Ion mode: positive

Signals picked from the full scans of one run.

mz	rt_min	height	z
374.308	16.99	9.3e1	1
303.309	16.99	7.4e1	-
675.678	17.00	4.1e3	1
338.772	17.00	1.8e3	-
338.870	17.00	1.5e3	-
339.280	17.00	8.2e2	-
340.032	17.00	7.6e2	-
339.137	17.00	7.0e2	-
321.317	17.00	6.7e2	1
340.783	17.00	4.8e2	-
339.656	17.00	4.3e2	-
340.926	17.00	2.2e2	-
339.517	17.00	2.1e2	-
341.537	17.00	8.9e1	-
697.661	17.00	7.3e1	1
376.320	17.00	6.5e1	-
406.329	17.01	4.5e2	1
266.176	17.01	2.3e2	1
313.338	17.01	7.0e1	-
392.316	17.01	6.3e1	-
312.329	17.01	3.6e2	-
228.200	17.01	2.4e2	-
284.187	17.01	9.5e1	-
649.656	17.01	6.3e1	-
250.181	17.02	3.0e2	-
226.185	17.02	6.9e1	-
596.616	17.06	6.3e1	-
578.563	17.11	6.8e1	-
750.526	17.13	3.4e2	1
764.534	17.13	2.1e2	1
708.515	17.13	1.9e2	1
694.497	17.13	1.4e2	1
663.460	17.13	1.2e2	1
742.500	17.13	1.0e2	1
636.632	17.13	7.3e1	-
685.441	17.14	1.7e2	1
606.595	17.14	6.6e1	-
594.594	17.17	7.3e1	-
622.623	17.19	7.2e1	-
608.615	17.19	7.0e1	-
592.579	17.22	7.0e1	-
566.564	17.23	6.5e1	-
622.628	17.26	7.3e1	-
594.603	17.27	6.7e1	-
580.577	17.31	6.8e1	-
608.608	17.32	7.6e1	-
606.592	17.32	7.6e1	-
620.610	17.32	7.0e1	-
564.546	17.32	6.9e1	1
592.582	17.34	6.5e1	-
648.639	17.37	6.5e1	-
620.617	17.40	7.4e1	-
648.649	17.43	6.2e1	-
578.563	17.45	6.2e1	-
636.647	17.48	6.7e1	-
634.623	17.48	6.5e1	-
580.583	17.50	6.5e1	-
606.600	17.50	6.8e1	-
564.551	17.51	6.3e1	-
622.635	17.52	6.4e1	-
592.575	17.55	6.7e1	-
102.129	17.58	7.4e1	-
592.581	17.59	7.1e1	-
171.186	17.60	1.2e2	-
636.638	17.64	7.1e1	1
430.917	17.64	6.8e1	-
576.548	17.64	6.5e1	-
226.956	17.66	1.3e2	-
634.627	17.66	6.9e1	-
580.582	17.66	6.5e1	-
594.600	17.67	7.5e1	-
606.594	17.67	7.4e1	-
552.547	17.69	6.4e1	-
620.616	17.70	7.5e1	-
624.636	17.70	6.6e1	-
608.610	17.71	8.1e1	-
622.626	17.72	7.0e1	-
592.580	17.72	6.9e1	-
634.638	17.75	6.7e1	-
552.548	17.76	6.3e1	-
146.982	17.80	2.8e2	-
149.956	17.82	2.9e2	-
151.955	17.82	1.7e2	-
115.967	17.82	1.2e2	-
102.509	17.82	1.1e2	-
306.891	17.82	8.5e1	-
303.888	17.83	1.5e2	-
421.798	17.83	1.1e2	-
201.012	17.83	1.0e2	-
270.894	17.83	9.5e1	-
128.955	17.84	1.5e2	-
282.915	17.88	7.5e1	-
241.887	17.88	4.3e2	1
131.932	17.89	9.7e1	-
172.961	17.89	8.3e1	-
199.982	17.91	8.3e1	-
158.963	17.92	3.5e2	-
110.020	17.94	2.1e2	-
130.969	17.94	1.9e2	-
303.891	17.94	9.4e1	-
